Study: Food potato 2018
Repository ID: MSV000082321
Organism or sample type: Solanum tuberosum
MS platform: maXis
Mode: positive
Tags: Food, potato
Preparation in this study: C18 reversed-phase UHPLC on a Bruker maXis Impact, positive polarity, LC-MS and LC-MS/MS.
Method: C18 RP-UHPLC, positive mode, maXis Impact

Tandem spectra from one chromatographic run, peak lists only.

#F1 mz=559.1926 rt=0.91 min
144.080 24
146.060 109
159.091 37
188.070 999
189.073 133
205.097 274
206.100 31

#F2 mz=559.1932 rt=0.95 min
132.081 27
144.082 36
146.060 136
159.091 43
188.070 999
189.074 148
205.096 251
206.099 43

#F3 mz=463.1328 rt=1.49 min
110.048 56
144.085 50
181.050 55
225.061 50
253.063 271
271.071 712
272.073 84
399.121 387
400.129 63
445.124 999
446.126 271
447.127 59
463.136 96

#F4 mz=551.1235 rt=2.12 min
135.044 74
145.028 49
163.038 999
164.041 89
203.021 20
231.016 41
249.029 49
255.019 41
273.028 64
323.039 22
341.053 21
369.045 26
374.076 51
387.063 45
393.047 86
405.073 45
411.061 140
412.065 27
429.069 176
447.085 26

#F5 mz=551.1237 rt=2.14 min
135.042 64
145.028 66
163.039 999
164.042 65
185.013 23
213.007 25
231.016 31
249.026 25
255.017 40
273.029 76
323.041 22
341.055 21
369.051 39
374.076 32
387.061 32
393.051 74
405.067 40
411.061 176
412.074 27
423.082 23
429.070 161
430.073 37

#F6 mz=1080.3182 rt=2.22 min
163.039 999
164.042 111
355.103 341
356.105 75
374.074 25
377.085 483
378.087 50
551.127 22
747.148 42

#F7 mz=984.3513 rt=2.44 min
125.060 59
142.085 354
143.089 41
145.028 55
147.041 54
160.096 804
161.099 154
177.054 999
178.057 115
293.101 34
303.081 26
304.136 35
321.097 109
322.147 202
323.152 44
339.106 275
340.108 35
501.162 67
532.108 27
549.122 34
822.288 40
984.349 249

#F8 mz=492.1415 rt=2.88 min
83.050 21
111.044 32
119.049 27
147.044 999
148.047 99
169.049 27
207.064 42
213.092 24
293.102 270
294.105 40
332.076 41
409.081 36
427.091 25

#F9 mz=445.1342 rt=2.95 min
129.102 22
141.016 40
145.028 252
146.031 31
149.060 34
177.054 999
178.057 118
187.037 28
201.123 94
251.069 51
309.072 61
311.085 22
408.149 20

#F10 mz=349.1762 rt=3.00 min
84.083 78
110.070 76
112.109 70
123.043 219
157.048 93
165.054 142
167.034 999
168.036 88
222.112 657
223.115 123
275.130 46
293.187 185

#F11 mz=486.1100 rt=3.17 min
86.098 23
144.984 36
147.045 170
167.032 32
177.056 41
187.071 25
189.005 29
203.023 35
222.116 39
235.025 25
239.023 32
253.041 53
257.033 60
271.050 33
295.046 71
299.046 24
302.042 63
303.053 60
305.033 28
317.065 999
318.065 150
319.071 48
321.061 74
323.065 26
349.064 34
367.072 26
391.024 22
409.044 24

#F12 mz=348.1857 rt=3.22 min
112.112 58
123.044 999
124.047 98
129.137 27
137.059 40
165.053 66
167.035 24
202.108 23
222.112 677
223.116 99
224.120 25
293.185 228
294.185 33

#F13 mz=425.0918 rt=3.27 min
119.048 100
124.991 29
128.985 23
129.102 33
137.095 23
143.004 44
147.043 999
148.047 77
149.086 21
158.996 31
161.010 22
165.089 42
179.023 23
195.029 25
201.008 60
203.021 51
219.018 110
232.977 44
237.030 36
250.989 127
256.059 26
268.995 143
281.038 21
287.006 267
288.009 48
311.009 35
344.062 103
379.035 21
395.031 83
413.035 72
414.049 23

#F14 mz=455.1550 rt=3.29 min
86.096 36
111.041 35
119.051 46
120.079 32
129.100 40
147.043 999
148.046 133
165.057 35
201.126 39
213.088 32
293.098 151
294.107 30
301.070 87

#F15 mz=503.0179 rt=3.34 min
111.044 53
119.051 21
120.081 37
147.044 999
148.048 97
165.053 23
177.056 25
187.075 24
213.089 25
293.101 315
294.101 42
295.050 37
301.071 22
331.080 196
332.083 43
414.088 23
423.055 26

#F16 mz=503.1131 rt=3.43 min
86.098 38
110.072 49
120.079 43
129.100 94
147.044 276
148.047 34
157.051 41
167.034 999
168.037 118
185.008 55
201.001 50
203.021 89
219.018 157
220.021 29
221.032 60
222.991 83
237.028 114
241.003 98
253.035 29
259.011 145
277.038 50
295.049 71
321.064 38
323.044 33
349.064 68
350.052 28
363.035 41
367.030 35
367.065 111
368.071 31
385.045 60
389.003 38
403.054 76
429.047 42
439.083 33
493.097 55

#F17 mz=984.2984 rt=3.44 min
111.044 23
147.044 561
148.048 58
167.033 207
169.049 24
185.044 201
213.091 40
231.101 33
249.040 155
250.042 27
257.081 34
275.091 70
293.102 999
294.104 166
411.093 125
412.095 22
455.154 32
535.105 94

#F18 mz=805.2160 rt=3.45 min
83.048 25
111.046 45
147.043 999
148.048 48
165.055 59
167.033 140
169.047 34
185.042 75
213.086 32
257.076 40
275.087 40
293.101 633
294.107 112
317.066 33

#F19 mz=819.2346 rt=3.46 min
111.045 34
147.044 999
148.047 116
162.067 28
213.091 35
223.057 21
249.038 873
250.042 107
251.042 21
257.082 25
275.090 52
293.101 590
294.105 111
411.092 253
412.093 63
527.142 21

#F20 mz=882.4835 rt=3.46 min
147.045 21
293.100 9
866.490 7
880.461 7
882.484 999

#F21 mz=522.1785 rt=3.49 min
109.064 52
119.049 204
133.068 39
136.076 148
137.059 166
147.042 309
151.075 330
152.078 44
161.059 151
162.066 67
173.089 40
179.070 228
180.075 49
183.146 47
193.029 72
217.085 242
231.081 58
259.074 57
263.110 38
265.081 38
277.086 55
279.098 65
281.116 52
291.101 106
295.175 47
309.112 999
310.114 210
311.122 47
317.066 138
323.127 74
341.137 228
342.140 62
343.703 38
383.074 54
429.078 56
442.276 41

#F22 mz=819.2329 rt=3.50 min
111.043 23
147.044 999
148.046 75
169.049 28
213.091 54
249.039 789
250.042 139
275.091 61
293.102 634
294.106 136
411.092 255
412.097 67

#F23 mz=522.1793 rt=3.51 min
105.033 46
119.049 347
120.054 44
120.081 30
123.081 30
131.047 40
133.063 33
137.060 156
147.042 201
151.075 454
152.077 67
161.059 165
162.066 80
167.033 33
179.070 226
193.033 58
199.075 40
217.084 250
218.088 29
231.079 59
259.076 34
260.079 28
263.105 42
265.087 41
279.101 59
281.117 56
291.102 128
292.104 31
297.113 37
309.111 999
310.115 265
311.123 44
317.062 28
323.124 47
341.138 197
342.142 34

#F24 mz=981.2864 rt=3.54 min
111.043 28
147.043 684
148.046 77
165.054 23
169.048 22
213.089 32
231.099 34
249.039 825
250.042 106
257.081 33
275.091 106
276.093 29
293.102 999
294.105 137
295.108 25
331.082 30
365.085 44
411.092 631
412.095 147
413.098 21
455.155 38
527.139 83
703.183 50
704.191 25

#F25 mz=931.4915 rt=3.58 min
147.043 21
212.101 22
245.125 30
293.100 23
299.133 40
317.065 999
318.068 152
346.174 21
380.195 21
479.117 177
480.121 43
616.328 101
617.328 29
771.213 156
772.217 82
772.389 20
821.926 36
822.432 22
931.491 256

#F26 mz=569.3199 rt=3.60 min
70.067 46
86.098 215
104.054 173
120.082 156
129.102 195
147.043 36
149.075 205
169.131 40
170.057 54
177.086 105
184.074 39
187.143 65
197.127 128
199.177 36
214.152 78
217.085 41
217.117 999
218.123 37
219.147 54
225.122 423
228.168 49
232.112 58
233.163 97
242.149 47
243.079 84
243.132 336
260.105 312
261.159 117
262.163 33
328.222 35
356.219 72
373.192 66
375.235 47
472.270 34
476.283 55

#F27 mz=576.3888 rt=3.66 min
120.080 70
129.101 71
147.041 70
163.034 43
574.369 136
576.389 999

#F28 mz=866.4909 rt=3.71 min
110.072 19
120.080 8
130.064 6
145.048 11
147.046 13
163.060 11
199.169 8
293.098 6
349.164 6
377.154 10
563.223 20
863.741 6
864.344 7
864.468 17
866.490 999

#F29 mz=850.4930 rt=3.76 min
850.494 999

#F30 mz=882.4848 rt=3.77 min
85.029 41
111.043 23
129.055 32
147.047 54
213.166 28
253.199 21
271.202 25
293.104 36
380.330 21
397.310 42
398.313 26
398.341 23
415.319 33
496.181 24
723.438 89
724.448 24
743.403 20
866.500 38
868.502 46
869.495 22
870.530 61
878.449 67
879.462 105
880.467 172
882.484 999
